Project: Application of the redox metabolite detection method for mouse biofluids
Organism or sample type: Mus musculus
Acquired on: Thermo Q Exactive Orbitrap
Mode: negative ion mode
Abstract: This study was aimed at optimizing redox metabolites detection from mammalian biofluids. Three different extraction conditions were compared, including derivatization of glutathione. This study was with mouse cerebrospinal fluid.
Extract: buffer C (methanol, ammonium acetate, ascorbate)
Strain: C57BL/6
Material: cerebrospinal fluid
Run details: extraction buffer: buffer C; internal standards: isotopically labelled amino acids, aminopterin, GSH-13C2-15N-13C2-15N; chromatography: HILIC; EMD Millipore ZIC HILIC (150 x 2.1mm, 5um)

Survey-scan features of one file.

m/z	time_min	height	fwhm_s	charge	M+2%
201.114	2.14	3.3e4	12	-	-
319.901	2.14	2.5e4	12	-	-
252.074	2.14	2.1e4	10	-	-
153.093	2.16	2.9e4	12	-	-
179.072	2.16	2.0e4	9	-	-
129.093	2.19	1.6e5	12	-	-
117.020	2.19	1.3e5	22	-	-
96.978	2.19	1.1e5	21	-	-
490.413	2.19	2.9e4	6	-	-
240.161	2.21	2.4e4	9	-	-
269.249	2.21	1.7e5	337	-	-
297.154	2.21	1.5e5	299	-	-
135.946	2.21	8.1e4	89	-	-
294.180	2.21	5.0e4	77	-	-
173.119	2.21	3.4e4	21	-	-
230.987	2.21	2.1e4	4	-	-
197.959	2.21	2.1e4	15	-	-
185.119	2.24	3.9e4	98	-	-
211.134	2.24	3.1e4	74	-	-
337.206	2.24	3.0e4	26	-	-
138.942	2.24	2.6e4	72	-	-
255.246	2.24	2.4e4	9	-	-
151.077	2.24	2.3e4	45	-	-
138.057	2.24	2.2e4	12	-	-
226.182	2.26	5.3e4	21	-	-
207.059	2.26	4.8e4	12	-	-
353.202	2.26	3.6e4	48	-	-
221.183	2.26	2.5e4	6	-	-
309.281	2.28	2.7e4	7	-	-
95.980	2.29	1.6e5	24	-	-
93.019	2.31	3.6e4	30	-	-
194.083	2.31	2.9e4	7	-	-
121.041	2.31	2.1e4	12	-	-
215.111	2.34	3.8e4	9	-	-
133.066	2.34	2.3e4	24	-	-
125.098	2.34	2.0e4	16	-	-
228.161	2.36	5.6e4	7	-	-
213.144	2.36	2.6e4	27	-	-
114.020	2.36	2.5e4	43	-	-
236.106	2.36	2.3e4	6	-	-
207.013	2.39	1.6e5	9	1	-
171.103	2.39	1.5e5	193	-	-
185.028	2.39	1.2e5	9	-	-
114.937	2.39	5.5e4	28	-	-
360.241	2.39	2.8e4	7	-	-
241.085	2.39	2.8e4	6	-	-
179.036	2.39	2.8e4	7	-	-
217.043	2.39	2.8e4	6	-	-
187.135	2.39	2.1e4	18	-	-
100.986	2.41	2.2e5	22	-	-
163.077	2.41	5.5e4	7	-	-
199.098	2.41	3.2e4	280	-	-
124.041	2.41	2.2e4	12	-	-
252.101	2.41	2.1e4	4	-	-
157.087	2.44	1.2e5	45	-	-
112.986	2.44	1.2e5	19	-	-
309.102	2.44	8.5e4	4	-	-
239.141	2.44	6.6e4	15	-	-
196.012	2.44	4.5e4	135	-	-
183.103	2.44	3.4e4	36	-	-
111.045	2.44	3.1e4	65	-	-
315.182	2.44	2.5e4	5	-	-
89.025	2.46	2.3e5	18	-	-
87.045	2.46	1.5e5	16	-	-
298.943	2.46	9.8e4	10	-	-
121.041	2.46	6.8e4	7	-	-
213.964	2.46	5.9e4	10	-	-
165.067	2.46	4.9e4	7	-	-
149.061	2.46	4.9e4	9	-	-
259.034	2.46	2.7e4	4	-	-
206.083	2.46	2.5e4	7	-	-
151.052	2.46	2.5e4	21	-	-
112.999	2.46	2.1e4	29	-	-
166.015	2.46	2.1e4	19	-	-
238.128	2.48	3.6e4	7	-	-
80.965	2.49	1.1e5	194	-	-
199.007	2.49	2.8e4	12	-	-
299.044	2.49	2.3e4	12	-	-
236.979	2.49	2.2e4	5	-	-
172.992	2.49	2.1e4	8	-	-
105.960	2.49	2.1e4	6	-	-
112.041	2.49	2.1e4	23	-	-
224.083	2.51	4.1e4	12	-	-
241.145	2.51	3.3e4	10	-	-
312.914	2.53	3.3e4	24	-	-
204.914	2.54	8.1e4	236	-	-
99.045	2.54	3.6e4	178	-	-
298.047	2.54	2.8e4	12	-	-
152.036	2.54	2.3e4	64	-	-
107.934	2.54	2.0e4	8	-	-
394.966	2.56	5.2e4	9	-	-
96.978	2.56	9.6e4	12	-	-
93.019	2.56	2.8e4	6	-	-
171.012	2.59	1.1e5	14	-	-
140.978	2.59	1.1e5	138	-	-
222.915	2.59	2.3e4	14	-	-
152.044	2.61	3.4e4	12	-	-
173.118	2.61	2.3e4	29	-	-
125.025	2.61	2.1e4	21	-	-
136.017	2.64	7.1e4	14	-	-
180.034	2.64	3.6e4	30	-	-
105.056	2.64	2.9e4	17	-	-
145.077	2.64	2.7e4	15	-	-
123.009	2.64	2.1e4	48	-	-
95.980	2.66	1.4e5	6	-	-
169.088	2.66	4.4e4	199	-	-
187.062	2.69	2.9e4	36	-	-
213.150	2.69	2.1e4	12	-	-
197.958	2.69	2.0e4	17	-	-
135.030	2.71	1.7e5	20	1	-
149.001	2.71	1.2e5	11	-	-
172.098	2.71	2.1e4	24	-	-
166.066	2.71	2.0e4	20	-	-
131.071	2.74	9.0e4	20	-	-
74.991	2.74	7.9e4	215	-	-
334.897	2.74	5.2e4	51	-	-
277.145	2.74	3.1e4	20	-	-
181.992	2.74	3.0e4	14	-	-
165.056	2.74	2.7e4	20	-	-
100.986	2.76	2.2e5	23	-	-
96.977	2.76	9.1e4	9	-	-
93.019	2.76	3.4e4	30	-	-
201.113	2.76	2.2e4	17	-	-
173.958	2.76	2.1e4	38	-	-
166.055	2.79	2.2e5	86	-	-
310.878	2.79	3.6e4	24	-	-
155.072	2.79	3.2e4	80	-	-
116.043	2.79	2.3e4	15	-	-
223.134	2.79	2.2e4	7	-	-
182.964	2.79	2.0e4	35	-	-
101.061	2.84	2.2e5	42	-	-
83.014	2.86	1.9e5	12	-	-
77.970	2.86	2.2e4	18	-	-
86.000	2.89	6.7e4	81	-	-
188.986	2.89	3.7e4	12	-	-
123.057	2.89	2.8e4	49	-	-
125.900	2.89	2.7e4	8	-	-
381.232	2.91	2.3e4	5	-	-
101.061	2.91	2.4e5	11	-	-
197.958	2.91	2.8e4	51	-	-
394.965	2.94	5.0e4	3	-	-
159.103	2.94	3.3e4	65	-	-
275.013	2.94	2.6e4	5	-	-
227.020	2.94	2.4e4	15	-	-
236.979	2.94	2.1e4	15	-	-
157.014	2.96	2.4e4	15	-	-
146.966	2.99	8.9e4	101	-	-
125.025	2.99	5.3e4	23	-	-
157.051	2.99	3.2e4	23	-	-
127.051	2.99	3.0e4	15	-	-
207.139	2.99	2.7e4	30	-	-
144.976	2.99	2.5e4	96	-	-
287.041	2.99	2.5e4	13	-	-
123.045	2.99	2.0e4	11	-	-
112.040	2.99	2.0e4	15	-	-
129.019	3.04	2.6e5	8	-	-
188.093	3.04	2.2e4	18	-	-
123.902	3.06	2.3e5	11	-	-
116.935	3.06	2.2e5	9	-	-
125.900	3.06	6.3e4	9	-	-
220.147	3.06	3.6e4	9	-	-
100.986	3.09	2.4e5	29	-	-
144.030	3.09	3.1e4	20	-	-
294.766	3.09	2.5e4	6	-	-
285.800	3.11	2.1e4	9	-	-
132.930	3.11	2.5e5	15	-	-
194.869	3.11	1.9e5	11	-	-
196.867	3.11	1.5e5	11	-	-
223.799	3.11	1.5e5	9	-	-
214.833	3.11	1.4e5	14	-	-
212.835	3.11	1.4e5	12	-	-
107.934	3.11	1.3e5	15	-	-
132.868	3.11	1.2e5	23	-	-
125.901	3.11	1.1e5	11	-	-
205.833	3.11	1.1e5	11	-	-
161.046	3.11	9.9e4	21	-	-
221.801	3.11	8.5e4	14	-	-
203.835	3.11	8.3e4	9	-	-
134.866	3.11	8.3e4	15	-	-
225.796	3.11	7.6e4	11	-	-
205.868	3.11	5.7e4	9	-	-
216.831	3.11	5.4e4	14	-	-
203.870	3.11	5.2e4	11	-	-
127.898	3.11	4.5e4	15	-	-
198.866	3.11	4.2e4	11	-	-
146.927	3.11	3.9e4	17	-	-
136.864	3.11	3.9e4	18	-	-
207.831	3.11	3.7e4	12	-	-
298.944	3.11	3.7e4	3	-	-
292.768	3.11	2.9e4	3	-	-
143.035	3.11	2.4e4	20	-	-
165.997	3.11	2.4e4	66	-	-
138.942	3.11	2.4e4	45	-	-
137.906	3.11	2.3e4	24	-	-
251.097	3.11	2.0e4	17	-	-
205.036	3.14	5.8e4	33	-	-
148.925	3.14	2.4e4	9	-	-
199.026	3.14	2.2e4	15	-	-
201.114	3.14	2.1e4	20	-	-
241.084	3.16	7.5e4	12	-	-
